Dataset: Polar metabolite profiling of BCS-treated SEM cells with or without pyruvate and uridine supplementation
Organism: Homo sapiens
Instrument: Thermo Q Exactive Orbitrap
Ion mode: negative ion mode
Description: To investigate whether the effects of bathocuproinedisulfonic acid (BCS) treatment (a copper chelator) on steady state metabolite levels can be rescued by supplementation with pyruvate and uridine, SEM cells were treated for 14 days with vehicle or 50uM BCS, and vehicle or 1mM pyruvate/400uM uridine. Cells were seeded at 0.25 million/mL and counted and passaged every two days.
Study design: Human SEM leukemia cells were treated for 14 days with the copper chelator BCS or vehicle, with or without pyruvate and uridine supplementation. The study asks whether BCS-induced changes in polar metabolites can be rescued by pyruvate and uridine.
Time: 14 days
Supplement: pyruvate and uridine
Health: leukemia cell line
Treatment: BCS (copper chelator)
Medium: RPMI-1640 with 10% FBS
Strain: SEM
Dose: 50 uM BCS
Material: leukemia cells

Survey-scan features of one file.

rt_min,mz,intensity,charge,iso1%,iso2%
8.86,341.073,1.9e5,-,-,-
8.86,187.098,1.3e5,-,-,-
8.86,108.004,1.1e5,-,-,-
8.86,198.986,1.1e5,-,-,-
8.86,135.971,9.9e4,-,-,-
8.86,331.555,6.0e4,-,-,-
8.88,327.034,6.0e4,-,-,-
8.89,119.035,1.5e6,-,-,-
8.89,349.059,1.2e6,-,-,-
8.89,348.062,2.8e5,-,-,-
8.89,278.998,1.9e5,-,-,-
8.89,389.052,1.8e5,-,-,-
8.89,339.057,1.5e5,-,-,-
8.89,157.051,1.4e5,-,-,-
8.89,432.024,1.3e5,1,41,-
8.89,389.034,1.2e5,-,-,-
8.89,347.043,1.1e5,-,-,-
8.89,409.008,9.2e4,-,-,-
8.89,453.015,7.2e4,-,-,-
8.89,294.179,6.8e4,-,-,-
8.89,366.067,6.7e4,-,-,-
8.89,356.031,6.7e4,-,-,-
8.89,297.153,6.3e4,-,-,-
8.91,361.022,1.4e5,-,-,-
8.91,372.032,7.5e4,-,-,-
8.91,374.042,1.4e6,-,-,-
8.91,365.036,1.2e6,1,12,-
8.91,664.119,7.8e5,1,17,8
8.91,392.052,4.9e5,-,-,-
8.91,357.027,3.4e5,-,-,-
8.91,383.986,2.7e5,-,-,-
8.91,239.060,2.3e5,-,-,-
8.91,286.919,1.6e5,-,-,-
8.91,436.024,1.4e5,-,-,-
8.91,235.170,1.3e5,-,-,-
8.91,369.004,1.2e5,-,-,-
8.91,615.183,1.1e5,-,-,-
8.91,464.991,1.0e5,-,-,-
8.91,557.144,9.9e4,-,-,-
8.91,488.072,9.7e4,-,-,-
8.91,335.095,9.1e4,-,-,-
8.91,529.085,9.0e4,-,-,-
8.91,402.048,8.9e4,-,-,-
8.91,307.988,8.2e4,-,-,-
8.91,321.014,8.1e4,-,-,-
8.91,473.184,7.2e4,-,-,-
8.93,381.110,2.0e5,-,-,-
8.93,608.160,1.9e5,1,23,-
8.93,607.939,1.3e5,1,26,-
8.94,432.128,6.3e5,1,27,-
8.94,227.202,2.8e5,-,-,-
8.94,387.067,2.1e5,-,-,-
8.96,362.052,5.8e4,-,-,-
8.96,353.993,1.3e6,1,6,-
8.96,175.008,1.0e6,-,-,-
8.96,126.003,6.6e5,-,-,-
8.96,73.029,6.2e5,-,-,-
8.96,302.035,4.8e5,-,-,-
8.96,256.236,4.0e5,-,-,-
8.96,543.060,3.8e5,-,-,-
8.96,349.042,2.8e5,-,-,-
8.96,501.215,2.6e5,-,-,-
8.98,489.068,1.1e5,-,-,-
8.98,408.005,1.0e5,-,-,-
8.98,521.035,1.0e5,-,-,-
8.98,498.041,6.0e4,-,-,-
8.98,624.069,5.7e4,-,-,-
8.99,229.976,1.1e6,1,3,-
8.99,271.004,8.7e5,1,3,4
8.99,297.047,6.2e5,-,-,-
8.99,88.012,6.0e5,-,-,-
8.99,499.050,4.8e5,-,-,-
8.99,390.036,3.4e5,-,-,-
9.00,454.157,1.1e5,-,-,-
9.00,487.200,9.5e4,1,38,-
9.00,459.090,6.1e4,-,-,-
9.01,117.008,9.4e5,-,-,-
9.01,301.043,8.1e5,-,-,-
9.01,381.981,6.7e5,-,-,-
9.01,249.022,4.9e5,-,-,-
9.01,603.083,4.1e5,-,-,-
9.01,343.041,3.8e5,-,-,-
9.03,393.013,8.9e5,-,-,-
9.03,570.998,5.0e5,-,-,-
9.05,419.010,8.2e4,-,-,-
9.05,417.045,6.4e4,-,-,-
9.06,83.014,1.4e6,-,-,-
9.06,322.021,9.4e5,-,-,-
9.06,456.087,4.7e5,-,-,-
9.06,535.074,4.4e5,-,-,-
9.08,131.035,1.3e6,-,-,-
9.08,346.057,6.7e5,1,5,-
9.08,394.052,4.7e5,-,-,-
9.10,471.069,6.8e4,-,-,-
9.11,174.733,1.0e6,-,-,-
9.11,390.049,3.6e5,-,-,-
9.13,522.087,4.8e5,1,21,-
9.13,351.103,2.5e5,1,17,-
9.13,392.064,1.3e5,-,-,-
9.13,175.315,1.1e6,-,-,-
9.13,72.993,5.9e5,-,-,-
9.15,452.981,6.8e4,-,-,-
9.16,182.009,1.0e6,-,-,-
9.16,437.020,4.4e5,1,14,-
9.16,533.058,3.9e5,-,-,-
9.18,570.999,9.5e5,1,28,-
9.18,364.991,6.9e5,1,13,6
9.18,260.992,1.7e5,-,-,-
9.18,539.024,1.5e5,-,-,-
9.18,426.937,1.4e5,-,-,-
9.18,541.022,1.2e5,-,-,-
9.18,394.017,1.1e5,-,-,-
9.18,276.987,1.0e5,-,-,-
9.18,409.042,8.0e4,-,-,-
9.18,272.089,4.7e5,-,-,-
9.18,350.049,4.0e5,-,-,-
9.20,377.005,7.3e4,-,-,-
9.20,390.015,6.1e4,-,-,-
9.21,157.014,8.9e5,-,-,-
9.21,354.064,5.2e5,-,-,-
9.23,386.113,6.6e4,-,-,-
9.23,73.029,8.4e5,-,-,-
9.23,174.733,8.3e5,-,-,-
9.23,117.008,7.2e5,-,-,-
9.23,549.058,5.6e5,1,19,-
9.23,376.005,4.2e5,-,-,-
9.25,662.103,2.0e5,1,26,-
9.25,351.116,8.4e4,-,-,-
9.26,253.002,1.3e6,-,-,-
9.26,174.995,9.0e5,-,-,-
9.26,362.990,3.4e5,-,-,-
9.26,540.052,2.9e5,1,9,-
9.28,389.013,7.2e5,-,-,-
9.28,565.037,5.3e5,1,11,-
9.28,571.053,3.8e5,-,-,-
9.30,361.047,9.7e5,-,-,-
9.30,233.155,4.5e5,-,-,-
9.30,154.999,4.4e5,-,-,-
9.30,539.028,2.7e5,-,-,-
9.33,131.046,9.8e5,-,-,-
9.33,157.014,7.7e5,-,-,-
9.33,234.991,5.9e5,-,-,-
9.33,557.058,3.3e5,-,-,-
9.33,325.185,2.4e5,-,-,-
9.33,346.042,2.4e5,-,-,-
9.35,529.084,8.8e4,1,24,-
9.35,161.046,5.5e5,-,-,-
9.35,349.042,3.6e5,-,-,-
9.35,533.058,2.7e5,-,-,-
9.35,366.970,2.5e5,-,-,-
9.35,426.937,2.3e5,-,-,-
9.35,346.057,2.2e5,-,-,-
9.37,563.987,5.7e4,-,-,-
9.38,570.998,1.5e6,1,29,-
9.38,350.975,4.9e5,-,-,-
9.38,211.002,4.8e5,-,-,-
9.38,260.992,4.2e5,-,-,-
9.38,293.176,3.7e5,-,-,-
9.38,88.004,3.6e5,-,-,-
9.38,366.987,3.1e5,-,-,-
9.38,362.993,2.4e5,-,-,-
9.38,563.948,2.3e5,-,-,-
9.38,300.039,2.1e5,-,-,-
9.40,277.056,6.5e5,-,-,-
9.40,323.062,2.6e5,-,-,-
9.40,381.025,2.2e5,-,-,-
9.40,231.062,1.6e5,-,-,-
9.40,335.078,1.4e5,-,-,-
9.42,259.985,3.2e5,-,-,-
9.42,551.068,2.2e5,-,-,-
9.42,539.025,1.4e5,-,-,-
9.42,365.994,1.3e5,-,-,-
9.42,461.075,8.8e4,-,-,-
9.42,274.000,6.9e4,-,-,-
9.43,182.009,1.5e6,-,-,-
9.43,368.055,1.3e6,-,-,-
9.43,283.264,1.1e6,1,23,-
9.43,254.991,5.9e5,-,-,-
9.43,119.035,4.6e5,-,-,-
9.43,185.986,3.8e5,-,-,-
9.43,93.034,3.6e5,-,-,-
9.43,201.021,3.5e5,-,-,-
9.43,398.002,3.5e5,-,-,-
9.43,150.002,2.7e5,-,-,-
9.43,333.068,2.6e5,-,-,-
9.43,353.009,2.6e5,-,-,-
9.43,72.993,2.6e5,-,-,-
9.43,347.043,2.2e5,-,-,-
9.43,339.057,1.8e5,-,-,-
9.43,577.031,1.8e5,-,-,-
9.45,391.033,1.5e6,-,-,-
9.45,392.052,5.5e5,-,-,-
9.45,390.036,3.9e5,-,-,-
9.45,345.059,1.4e5,-,-,-
9.45,295.885,7.5e4,-,-,-
9.45,682.132,2.6e5,1,17,-
9.45,361.022,1.8e5,-,-,-
9.45,339.959,1.1e5,-,-,-
9.45,418.980,9.8e4,-,-,-
9.45,262.018,9.6e4,-,-,-
9.45,245.039,9.0e4,-,-,-
9.45,581.016,8.4e4,-,-,-
9.45,240.062,8.3e4,-,-,-
9.45,389.053,8.2e4,-,-,-
9.45,400.999,8.1e4,-,-,-
9.45,627.984,6.9e4,-,-,-
9.45,278.060,6.3e4,-,-,-
9.45,280.982,5.8e4,-,-,-
9.45,291.008,5.7e4,-,-,-
9.47,327.033,1.8e5,-,-,-
9.48,396.998,1.5e6,-,-,-
9.48,309.019,1.4e6,1,14,4
9.48,408.060,3.6e5,-,-,-
9.48,595.011,1.4e5,-,-,-
9.48,377.042,1.1e5,-,-,-
9.48,143.035,1.1e5,-,-,-
9.48,247.046,1.0e5,-,-,-
9.48,471.025,1.0e5,-,-,-
9.48,97.029,8.0e4,-,-,-
9.48,398.996,7.9e4,-,-,-
9.48,265.083,7.2e4,-,-,-
9.48,243.062,6.3e4,-,-,-
9.48,235.061,5.7e4,-,-,-
9.50,589.026,1.7e5,1,23,-
9.50,453.014,6.1e4,-,-,-
9.50,128.035,1.3e6,-,-,-
9.50,136.040,2.6e5,-,-,-
9.50,389.034,2.0e5,-,-,-
9.50,124.023,1.6e5,-,-,-
9.50,102.020,1.1e5,-,-,-
9.50,407.064,1.0e5,-,-,-
9.50,405.029,9.0e4,-,-,-
9.50,423.039,7.6e4,-,-,-
9.50,336.071,6.2e4,-,-,-
9.50,220.147,5.8e4,-,-,-
9.50,432.976,5.8e4,-,-,-
9.50,278.002,5.7e4,-,-,-
9.52,260.992,8.6e5,-,-,-
9.52,426.937,4.7e5,-,-,-
9.52,350.976,4.4e5,-,-,-
9.52,229.986,4.0e5,-,-,-
9.52,362.993,2.7e5,-,-,-
9.52,275.013,2.7e5,-,-,-
9.52,321.000,1.2e5,-,-,-
9.52,381.048,1.0e5,-,-,-
9.52,319.048,1.0e5,-,-,-
9.52,363.038,9.7e4,-,-,-
9.52,390.997,6.2e4,-,-,-
9.52,360.026,6.1e4,-,-,-
9.53,213.981,6.0e5,-,-,-
9.53,376.041,5.6e5,-,-,-
9.53,165.019,4.6e5,-,-,-
9.53,218.031,3.8e5,-,-,-
9.53,115.040,3.7e5,-,-,-
9.53,248.973,3.0e5,-,-,-
9.53,392.036,2.2e5,-,-,-
9.53,74.991,2.1e5,-,-,-
9.53,108.042,2.0e5,-,-,-
9.53,298.047,9.7e4,-,-,-
9.53,93.001,9.6e4,-,-,-
9.53,201.077,9.2e4,-,-,-
9.53,407.044,8.7e4,-,-,-
9.53,265.056,8.3e4,-,-,-
9.53,173.045,8.3e4,-,-,-
9.53,146.018,7.9e4,-,-,-
9.53,297.883,7.8e4,-,-,-
9.53,141.019,7.7e4,-,-,-
9.53,291.160,6.5e4,-,-,-
9.53,246.023,6.2e4,-,-,-
9.53,233.030,6.1e4,-,-,-
9.53,221.082,6.1e4,-,-,-
9.53,399.078,6.0e4,-,-,-
9.53,567.065,6.0e4,-,-,-
9.55,104.035,7.5e5,-,-,-
9.55,278.998,2.1e5,-,-,-
9.55,321.046,1.3e5,-,-,-
9.55,409.008,1.2e5,-,-,-
9.55,139.004,9.2e4,-,-,-
9.55,175.049,8.2e4,-,-,-
9.55,245.039,7.2e4,-,-,-
9.55,164.035,7.0e4,-,-,-
9.55,299.044,7.0e4,-,-,-
9.55,333.077,6.8e4,-,-,-
9.55,77.028,6.7e4,-,-,-
9.55,337.012,6.4e4,-,-,-
9.55,211.034,6.2e4,-,-,-
9.58,112.988,8.6e5,-,-,-
9.58,74.025,4.4e5,-,-,-
9.58,305.051,3.3e5,-,-,-
9.58,197.976,1.5e5,-,-,-
9.58,187.098,1.5e5,-,-,-
9.58,198.986,1.4e5,-,-,-
9.58,191.011,1.2e5,-,-,-
9.58,135.045,9.7e4,-,-,-
9.58,174.013,7.8e4,-,-,-
9.58,168.984,7.4e4,-,-,-
9.58,545.081,7.1e4,-,-,-
9.58,505.063,6.8e4,-,-,-
9.58,261.061,6.7e4,-,-,-
9.58,492.871,6.6e4,-,-,-
9.60,390.080,1.5e5,1,10,-
9.60,344.060,3.6e5,1,11,-
9.60,157.087,2.8e5,-,-,-
9.60,353.054,1.2e5,1,11,-
9.60,294.083,1.0e5,-,-,-
9.60,331.047,9.1e4,-,-,-
9.60,111.045,7.0e4,-,-,-
9.60,412.063,6.8e4,-,-,-
9.60,337.042,6.8e4,-,-,-
9.60,153.019,6.7e4,-,-,-
9.60,390.981,5.9e4,-,-,-
9.62,315.081,4.7e5,1,12,-
9.62,279.939,1.3e5,-,-,-
9.62,337.063,7.5e4,-,-,-
9.63,214.048,1.5e6,1,6,-
9.63,102.056,8.5e5,-,-,-
9.63,168.028,5.6e5,-,-,-
9.63,380.047,1.1e5,-,-,-
9.63,232.082,1.1e5,-,-,-
9.63,197.913,7.0e4,-,-,-
9.63,151.056,6.7e4,-,-,-
9.63,123.015,6.6e4,-,-,-
9.63,187.061,6.3e4,-,-,-
9.63,155.108,5.9e4,-,-,-
9.65,535.026,1.9e5,-,-,-
9.65,171.066,1.7e5,-,-,-
9.65,366.068,1.3e5,-,-,-
9.65,186.953,9.2e4,-,-,-
9.65,99.045,8.4e4,-,-,-
9.65,360.055,7.8e4,-,-,-
9.65,276.072,6.8e4,-,-,-
9.65,184.002,6.3e4,-,-,-
9.68,568.130,6.7e4,-,-,-
9.68,232.946,5.8e4,-,-,-
9.70,329.112,1.1e5,-,-,-
9.70,123.999,6.7e5,-,-,-
9.70,78.959,3.8e5,-,-,-
9.70,190.036,2.8e5,-,-,-
9.70,350.073,2.2e5,-,-,-
9.70,320.062,1.1e5,-,-,-
9.70,185.969,9.4e4,-,-,-
9.70,159.030,7.2e4,-,-,-
9.70,163.113,6.9e4,-,-,-
9.70,172.958,6.4e4,-,-,-
9.70,136.994,5.7e4,-,-,-
9.72,261.073,9.6e4,-,-,-
9.73,154.027,6.8e5,-,-,-
9.73,130.051,5.3e5,-,-,-
9.73,201.113,1.2e5,-,-,-
9.73,229.959,1.1e5,-,-,-
9.73,269.248,8.2e4,-,-,-
9.73,155.071,8.1e4,-,-,-
9.73,112.999,7.7e4,-,-,-
9.73,337.094,6.8e4,-,-,-
9.73,100.040,6.7e4,-,-,-
9.75,228.064,8.9e4,-,-,-
9.75,168.043,7.2e5,-,-,-
9.75,435.078,6.7e5,1,21,-
9.75,134.047,1.9e5,-,-,-
9.75,114.019,1.7e5,-,-,-
9.75,178.992,1.6e5,-,-,-
9.75,242.080,1.4e5,-,-,-
9.75,156.030,1.0e5,-,-,-
9.75,148.994,7.9e4,-,-,-
9.75,139.004,6.3e4,-,-,-
9.77,280.035,1.4e5,-,-,-
9.78,137.041,1.4e6,-,-,-
9.78,122.985,2.6e5,-,-,-
9.78,136.040,2.3e5,-,-,-
9.78,152.012,1.9e5,-,-,-
9.78,218.035,1.9e5,-,-,-
9.78,88.040,1.3e5,-,-,-
9.78,131.083,7.5e4,-,-,-
9.78,160.062,7.3e4,-,-,-
9.78,172.142,6.5e4,-,-,-
9.79,550.117,1.4e5,1,25,-
9.80,359.043,1.2e6,-,-,-
9.80,351.057,1.1e6,-,-,-
9.80,143.108,9.7e5,-,-,-
9.80,175.017,5.6e5,-,-,-
9.80,358.046,2.5e5,-,-,-
9.80,175.085,2.4e5,-,-,-
9.80,534.122,2.0e5,-,-,-
9.80,373.039,1.4e5,-,-,-
9.80,358.091,1.3e5,-,-,-
9.80,187.061,9.9e4,-,-,-
9.80,184.038,9.4e4,-,-,-
9.80,406.008,6.5e4,-,-,-
9.82,374.086,1.8e5,1,21,-
9.83,115.076,7.7e5,-,-,-
9.83,129.056,2.7e5,-,-,-
9.83,303.044,6.3e4,-,-,-
9.85,300.049,1.4e5,-,-,-
9.85,157.051,1.4e5,-,-,-
9.85,172.958,7.5e4,-,-,-
9.87,686.125,5.0e5,1,27,12
9.87,689.128,1.2e5,1,25,-
9.87,142.051,7.7e4,-,-,-
9.87,225.150,6.2e4,-,-,-
9.87,334.125,5.7e4,-,-,-
